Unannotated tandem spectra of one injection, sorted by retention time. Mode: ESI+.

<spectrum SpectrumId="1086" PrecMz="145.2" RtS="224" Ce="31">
<mass_to_charge>85.1 127.0 86.2 103.2</mass_to_charge>
<rel>100 46 7 5</rel>
</spectrum>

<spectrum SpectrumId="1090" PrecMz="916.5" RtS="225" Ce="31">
<mass_to_charge>800.2 848.8 707.3 743.4 849.5 690.2 843.1 885.2 698.8 835.1 689.2 579.3 642.0 708.2 562.2 717.9 850.3 561.2 744.3 723.6 801.0 672.3</mass_to_charge>
<rel>100 65 58 38 35 34 30 28 27 25 21 20 16 15 14 14 13 12 11 11 10 10</rel>
</spectrum>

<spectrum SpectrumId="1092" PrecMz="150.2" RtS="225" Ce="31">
<mass_to_charge>132.1 123.1 131.1 133.1 121.0 122.1 150.1 130.1 107.2 104.1</mass_to_charge>
<rel>100 92 92 44 30 26 21 13 9 9</rel>
</spectrum>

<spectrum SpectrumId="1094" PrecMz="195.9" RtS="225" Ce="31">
<mass_to_charge>163.9 178.1 177.1 167.1 179.1</mass_to_charge>
<rel>100 7 6 4 4</rel>
</spectrum>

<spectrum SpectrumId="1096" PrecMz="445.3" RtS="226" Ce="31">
<mass_to_charge>428.2 436.7 273.5 251.5 295.5 414.7</mass_to_charge>
<rel>100 35 7 6 6 5</rel>
</spectrum>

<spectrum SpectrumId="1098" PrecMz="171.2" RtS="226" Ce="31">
<mass_to_charge>89.1 72.1 153.1</mass_to_charge>
<rel>100 11 4</rel>
</spectrum>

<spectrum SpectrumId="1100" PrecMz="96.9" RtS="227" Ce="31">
<mass_to_charge>69.1 79.2 55.2 68.1 97.1</mass_to_charge>
<rel>100 61 50 10 6</rel>
</spectrum>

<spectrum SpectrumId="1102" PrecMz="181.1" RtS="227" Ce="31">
<mass_to_charge>134.1 133.1 135.1 149.0 132.3 163.1</mass_to_charge>
<rel>100 60 21 9 5 4</rel>
</spectrum>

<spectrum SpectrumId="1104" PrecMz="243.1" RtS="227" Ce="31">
<mass_to_charge>172.1 198.1 200.1 226.0 243.0 216.1 199.2 173.1 201.1 225.4</mass_to_charge>
<rel>100 78 67 24 16 15 13 10 9 5</rel>
</spectrum>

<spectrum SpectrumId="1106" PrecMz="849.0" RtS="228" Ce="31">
<mass_to_charge>642.2 707.2 698.6 767.7 699.2 837.0 690.3 633.2 579.2 689.4 562.1 708.2 827.3 783.8 748.3 561.2 672.3 673.2 551.3 691.3 534.2 837.8</mass_to_charge>
<rel>100 84 82 76 74 67 64 61 50 41 32 31 26 24 21 20 15 15 14 14 13 13</rel>
</spectrum>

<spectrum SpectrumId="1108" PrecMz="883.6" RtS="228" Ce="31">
<mass_to_charge>732.6 833.9 678.1 633.6 834.6 677.4 832.5 789.1 630.9 862.0 826.3 627.3 828.2 548.2 867.1 759.8 631.5 532.2 628.0 611.2 827.1 580.5</mass_to_charge>
<rel>100 99 83 78 56 49 45 37 24 21 18 17 15 13 13 12 12 11 11 10 10 10</rel>
</spectrum>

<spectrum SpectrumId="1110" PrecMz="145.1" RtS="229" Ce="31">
<mass_to_charge>85.1 127.0 86.1 103.1</mass_to_charge>
<rel>100 45 6 5</rel>
</spectrum>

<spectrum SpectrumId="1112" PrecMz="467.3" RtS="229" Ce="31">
<mass_to_charge>450.3 458.7 273.6 251.6 229.6 295.5 414.9 436.8</mass_to_charge>
<rel>100 30 11 9 8 8 6 5</rel>
</spectrum>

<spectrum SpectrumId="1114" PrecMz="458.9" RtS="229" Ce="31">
<mass_to_charge>221.1 243.2 265.1 450.2 406.1 199.0 251.6 324.3 286.9 428.3 229.5 177.1 273.7 309.2 441.1 353.1 436.7 414.6 207.6 396.7 133.1 295.3</mass_to_charge>
<rel>100 69 60 60 43 42 35 35 31 31 31 30 30 26 21 20 19 18 18 17 17 12</rel>
</spectrum>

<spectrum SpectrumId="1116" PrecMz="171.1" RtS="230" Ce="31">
<mass_to_charge>89.1 72.0 153.1 125.1</mass_to_charge>
<rel>100 10 7 5</rel>
</spectrum>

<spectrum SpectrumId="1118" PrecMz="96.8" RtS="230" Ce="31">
<mass_to_charge>69.1 79.1 55.2 97.1</mass_to_charge>
<rel>100 63 43 16</rel>
</spectrum>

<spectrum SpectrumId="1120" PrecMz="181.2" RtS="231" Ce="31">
<mass_to_charge>134.1 133.1 135.1 149.1 163.1 132.2</mass_to_charge>
<rel>100 60 23 11 4 4</rel>
</spectrum>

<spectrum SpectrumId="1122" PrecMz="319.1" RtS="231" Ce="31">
<mass_to_charge>300.2 272.2 301.2 167.2 273.2 286.1 299.3 290.2 263.2 277.2 141.2 261.3 291.2 274.1 302.4 260.3 271.5</mass_to_charge>
<rel>100 49 31 20 13 9 8 8 7 7 7 7 5 5 5 5 5</rel>
</spectrum>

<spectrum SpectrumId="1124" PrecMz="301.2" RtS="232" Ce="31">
<mass_to_charge>134.1 133.1 271.2</mass_to_charge>
<rel>100 57 9</rel>
</spectrum>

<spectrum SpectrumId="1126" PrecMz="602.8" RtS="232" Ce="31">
<mass_to_charge>302.1 301.2 303.2 300.4 585.3 583.3 580.5 584.3 433.1 490.2 578.2 329.8 432.0 573.3 568.9 593.8 434.3 571.2 587.5 586.3 471.2 331.2</mass_to_charge>
<rel>100 86 39 28 25 19 18 15 14 14 14 13 13 12 12 11 11 11 10 10 9 9</rel>
</spectrum>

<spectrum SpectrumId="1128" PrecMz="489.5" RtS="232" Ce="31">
<mass_to_charge>472.3 480.7 251.7 273.5 295.4 458.8 436.8 229.5 317.5 221.1</mass_to_charge>
<rel>100 20 14 12 9 8 7 7 5 5</rel>
</spectrum>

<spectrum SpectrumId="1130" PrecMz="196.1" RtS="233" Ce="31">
<mass_to_charge>150.1 164.0 163.2 149.3</mass_to_charge>
<rel>100 15 8 6</rel>
</spectrum>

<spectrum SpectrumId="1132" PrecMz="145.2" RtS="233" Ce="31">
<mass_to_charge>85.1 127.0 86.2 103.2</mass_to_charge>
<rel>100 45 6 5</rel>
</spectrum>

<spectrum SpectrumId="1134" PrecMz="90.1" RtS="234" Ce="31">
<mass_to_charge>72.0 61.9 73.1</mass_to_charge>
<rel>100 25 8</rel>
</spectrum>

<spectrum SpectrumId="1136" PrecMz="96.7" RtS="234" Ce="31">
<mass_to_charge>55.2 69.2 79.3 68.1</mass_to_charge>
<rel>100 76 27 9</rel>
</spectrum>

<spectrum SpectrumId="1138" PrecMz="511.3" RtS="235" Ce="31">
<mass_to_charge>494.3 273.7 251.6 480.8 295.4 459.0 229.5 317.6 221.1 207.6 177.0 502.7 265.0 199.2 450.1</mass_to_charge>
<rel>100 16 16 13 13 12 11 10 9 5 5 5 5 5 4</rel>
</spectrum>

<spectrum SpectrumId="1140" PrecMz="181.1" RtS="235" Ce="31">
<mass_to_charge>134.1 133.2 135.1 149.1 163.1 132.3 162.0</mass_to_charge>
<rel>100 64 24 18 6 4 4</rel>
</spectrum>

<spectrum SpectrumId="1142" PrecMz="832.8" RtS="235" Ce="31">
<mass_to_charge>777.3 630.9 781.8 531.8 631.5 627.5 789.1 532.5 687.4 725.1 733.1 773.0 688.0 732.4 619.2 725.9 618.5 691.9 548.3 774.2 662.2 768.9</mass_to_charge>
<rel>100 93 61 52 40 37 34 25 24 23 20 19 17 16 15 13 12 11 10 9 9 9</rel>
</spectrum>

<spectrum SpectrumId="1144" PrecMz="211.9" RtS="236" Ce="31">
<mass_to_charge>193.1 194.1 149.0 195.1 166.1 183.1 179.1 169.1 180.3 152.2 175.2 141.1 150.1 165.1 167.1 177.1 151.2 185.1 153.1 111.1 137.0 155.1</mass_to_charge>
<rel>100 87 85 33 27 26 22 18 16 15 15 14 13 11 10 10 9 9 8 8 7 6</rel>
</spectrum>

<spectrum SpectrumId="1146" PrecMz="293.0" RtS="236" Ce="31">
<mass_to_charge>275.0 276.0 274.1 264.1 247.2 246.1 248.1 265.1 249.0 250.1 259.9 233.1 261.0 231.0 217.1 219.3 257.1 278.1 232.0 266.1 236.3 293.2</mass_to_charge>
<rel>100 94 58 42 36 32 28 27 24 21 17 17 17 16 14 13 12 12 10 9 8 8</rel>
</spectrum>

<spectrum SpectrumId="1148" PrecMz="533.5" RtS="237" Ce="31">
<mass_to_charge>516.3 295.6 273.7 502.9 251.5 480.8 221.1 229.5 524.8 339.5 207.6 317.4 177.1 265.1 243.2</mass_to_charge>
<rel>100 17 15 14 13 12 12 11 7 6 5 5 5 5 5</rel>
</spectrum>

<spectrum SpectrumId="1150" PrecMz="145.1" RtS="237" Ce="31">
<mass_to_charge>85.1 127.1 86.2 103.1</mass_to_charge>
<rel>100 42 6 5</rel>
</spectrum>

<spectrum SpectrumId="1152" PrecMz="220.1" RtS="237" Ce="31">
<mass_to_charge>203.1 202.1 201.1 126.1 187.0 173.1</mass_to_charge>
<rel>100 70 17 12 4 4</rel>
</spectrum>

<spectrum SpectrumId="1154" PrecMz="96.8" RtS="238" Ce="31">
<mass_to_charge>69.2 55.2 79.1 87.2 68.2 56.4 54.5</mass_to_charge>
<rel>100 78 33 23 16 9 6</rel>
</spectrum>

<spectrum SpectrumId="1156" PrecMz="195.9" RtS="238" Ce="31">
<mass_to_charge>164.0 163.2 178.0 177.1 154.1 137.1 179.1 150.1 134.2</mass_to_charge>
<rel>100 29 12 11 8 5 5 5 5</rel>
</spectrum>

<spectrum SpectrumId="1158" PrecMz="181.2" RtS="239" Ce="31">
<mass_to_charge>134.1 133.2 135.1 149.0 163.1 162.0 132.3</mass_to_charge>
<rel>100 62 25 19 8 4 4</rel>
</spectrum>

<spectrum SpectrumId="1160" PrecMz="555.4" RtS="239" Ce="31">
<mass_to_charge>538.4 524.9 273.4 251.6 502.9 221.1 229.6 295.5 537.8 317.7 243.1 177.0 265.1 207.5 309.1 199.1 494.2 493.5 516.0 405.5 353.1</mass_to_charge>
<rel>100 23 22 20 19 15 15 14 14 11 10 8 8 6 6 6 5 5 5 5 4</rel>
</spectrum>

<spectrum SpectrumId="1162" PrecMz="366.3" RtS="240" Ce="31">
<mass_to_charge>320.3 321.3 264.2 293.3 322.3 305.2 292.2</mass_to_charge>
<rel>100 20 9 7 7 5 5</rel>
</spectrum>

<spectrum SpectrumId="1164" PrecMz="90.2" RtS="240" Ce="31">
<mass_to_charge>72.0 62.2 61.3 73.2</mass_to_charge>
<rel>100 22 14 5</rel>
</spectrum>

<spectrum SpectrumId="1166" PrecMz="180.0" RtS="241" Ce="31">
<mass_to_charge>133.1 134.1 132.2 135.1 162.1 163.1 161.1 151.1 152.2 138.1</mass_to_charge>
<rel>100 93 22 16 11 9 8 5 5 4</rel>
</spectrum>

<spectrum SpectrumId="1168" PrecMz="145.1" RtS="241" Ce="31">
<mass_to_charge>85.1 127.1 86.1 103.2</mass_to_charge>
<rel>100 47 7 5</rel>
</spectrum>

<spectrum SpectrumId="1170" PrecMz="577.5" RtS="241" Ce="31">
<mass_to_charge>560.3 546.9 524.8 251.5 273.8 221.1 295.5 229.6 243.1 559.6 515.8 317.6 265.1 177.2 207.6 471.5 273.0 339.5 199.1 353.2 493.5 294.9</mass_to_charge>
<rel>100 27 22 20 19 16 15 14 12 8 7 7 7 6 6 6 6 6 5 5 5 5</rel>
</spectrum>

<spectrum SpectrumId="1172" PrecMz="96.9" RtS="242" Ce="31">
<mass_to_charge>69.1 55.1 79.2 80.0 68.1 65.2</mass_to_charge>
<rel>100 92 89 13 12 10</rel>
</spectrum>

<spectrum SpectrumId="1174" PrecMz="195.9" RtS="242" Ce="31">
<mass_to_charge>164.0 163.3 177.1 178.1 154.1 134.1 137.2 135.1</mass_to_charge>
<rel>100 22 11 8 7 6 5 4</rel>
</spectrum>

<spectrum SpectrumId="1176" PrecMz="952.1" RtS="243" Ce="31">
<mass_to_charge>637.1 538.0 790.8 628.1 693.6 890.2 907.0 907.7 912.3 898.3 791.4 725.2 541.3 734.3 725.9 939.8 858.6 782.1 867.4 880.7 684.6 739.3</mass_to_charge>
<rel>100 73 48 38 35 27 27 24 23 21 19 13 11 11 9 9 8 8 7 6 6 6</rel>
</spectrum>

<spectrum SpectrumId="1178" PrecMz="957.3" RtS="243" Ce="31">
<mass_to_charge>822.2 922.1 863.0 920.8 888.3 911.8 940.7 907.0 875.1 945.9 890.3 931.5 537.8 936.2 823.1 928.5 941.6 942.3 937.3 943.3 918.7 858.8</mass_to_charge>
<rel>100 86 54 51 51 49 48 44 42 39 38 38 37 37 34 31 30 27 27 26 24 23</rel>
</spectrum>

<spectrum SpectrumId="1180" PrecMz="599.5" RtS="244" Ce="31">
<mass_to_charge>582.4 568.9 251.7 546.9 273.6 221.2 295.5 229.7 317.8 265.1 243.2 581.5 177.0 309.0 493.7 207.6 353.0 339.6 515.5 199.2 449.6 383.4</mass_to_charge>
<rel>100 30 26 24 23 21 16 16 12 11 10 10 9 8 8 7 7 7 6 6 5 5</rel>
</spectrum>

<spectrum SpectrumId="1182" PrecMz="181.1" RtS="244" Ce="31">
<mass_to_charge>134.1 133.1 135.1 149.1 163.1 162.1</mass_to_charge>
<rel>100 61 18 15 6 4</rel>
</spectrum>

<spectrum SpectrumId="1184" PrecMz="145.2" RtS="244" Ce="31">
<mass_to_charge>85.1 127.1 86.1 103.0</mass_to_charge>
<rel>100 48 6 5</rel>
</spectrum>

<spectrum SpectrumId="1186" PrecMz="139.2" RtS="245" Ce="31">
<mass_to_charge>69.0 121.2 83.1 95.1 139.1 97.1</mass_to_charge>
<rel>100 23 10 6 4 4</rel>
</spectrum>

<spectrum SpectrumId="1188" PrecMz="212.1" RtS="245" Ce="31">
<mass_to_charge>195.1 194.3 193.1 149.0 151.1</mass_to_charge>
<rel>100 16 16 6 4</rel>
</spectrum>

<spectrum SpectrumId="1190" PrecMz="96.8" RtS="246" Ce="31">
<mass_to_charge>69.2 79.4 55.2 97.2 68.1</mass_to_charge>
<rel>100 51 24 21 15</rel>
</spectrum>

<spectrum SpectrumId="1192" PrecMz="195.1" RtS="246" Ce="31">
<mass_to_charge>134.2 135.1 133.3</mass_to_charge>
<rel>100 20 7</rel>
</spectrum>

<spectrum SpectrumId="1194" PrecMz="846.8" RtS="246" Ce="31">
<mass_to_charge>637.1 537.9 538.7 833.8 723.3 722.6 693.6 834.8 828.1 801.5 835.6 771.3 794.0 832.8 826.5 627.8 628.4 829.4 758.5 541.2 788.5 797.3</mass_to_charge>
<rel>100 62 44 35 28 24 22 20 18 17 16 15 15 14 13 13 12 12 11 11 11 10</rel>
</spectrum>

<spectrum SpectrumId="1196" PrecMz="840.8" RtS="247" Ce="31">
<mass_to_charge>538.2 637.0 707.2 628.1 693.5 828.5 579.2 723.4 829.3 690.1 624.2 708.2 753.3 689.2 670.5 562.2</mass_to_charge>
<rel>100 94 42 23 19 18 18 14 14 11 9 9 9 5 5 4</rel>
</spectrum>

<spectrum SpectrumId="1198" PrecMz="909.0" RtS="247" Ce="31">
<mass_to_charge>840.6 834.8 795.1 738.4 707.3 739.0 537.8 636.8 637.5 841.6 579.2 538.5 542.3 708.3 693.8</mass_to_charge>
<rel>100 39 34 22 20 16 14 13 9 8 8 7 5 5 4</rel>
</spectrum>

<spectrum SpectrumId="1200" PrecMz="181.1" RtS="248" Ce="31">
<mass_to_charge>134.1 133.2 135.1 148.9 163.1 132.3</mass_to_charge>
<rel>100 65 24 17 5 5</rel>
</spectrum>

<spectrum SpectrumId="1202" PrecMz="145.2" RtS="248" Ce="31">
<mass_to_charge>85.1 127.1 86.2</mass_to_charge>
<rel>100 47 6</rel>
</spectrum>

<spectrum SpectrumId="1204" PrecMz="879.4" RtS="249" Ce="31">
<mass_to_charge>863.3 865.1 864.2 853.4 862.4 826.9 867.5 822.4 861.4 670.4 681.8 818.0 737.3 860.0 852.0 825.8 868.8 621.6 783.3 847.6 823.2 734.5</mass_to_charge>
<rel>100 80 66 50 42 41 40 35 35 34 26 26 25 23 22 22 22 21 20 19 19 18</rel>
</spectrum>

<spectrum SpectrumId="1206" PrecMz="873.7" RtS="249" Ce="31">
<mass_to_charge>830.0 849.2 805.9 735.9 836.3 762.2 679.5 707.2 631.4 736.6 855.9 846.0 792.1 820.7 725.8 851.0 634.4 857.4 831.3 846.7 796.9 724.4</mass_to_charge>
<rel>100 97 42 42 31 28 27 18 16 12 10 10 9 9 8 8 7 7 7 6 6 6</rel>
</spectrum>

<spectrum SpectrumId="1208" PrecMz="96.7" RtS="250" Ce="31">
<mass_to_charge>69.1 55.0 79.0 68.4 67.3</mass_to_charge>
<rel>100 27 22 11 6</rel>
</spectrum>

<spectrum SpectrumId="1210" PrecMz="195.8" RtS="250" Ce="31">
<mass_to_charge>164.1 163.3 177.1 134.2 178.1 135.1 154.1 137.1</mass_to_charge>
<rel>100 21 15 14 12 10 8 6</rel>
</spectrum>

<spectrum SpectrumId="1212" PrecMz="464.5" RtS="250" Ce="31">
<mass_to_charge>453.0</mass_to_charge>
<rel>100</rel>
</spectrum>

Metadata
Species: Rattus norvegicus
Instrument: Thermo Q Exactive Orbitrap
Material: brain tissue
Method: positive mode, reversed phase C18-PFP
This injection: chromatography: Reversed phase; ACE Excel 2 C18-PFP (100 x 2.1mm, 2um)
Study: Cocaine administration and withdrawal
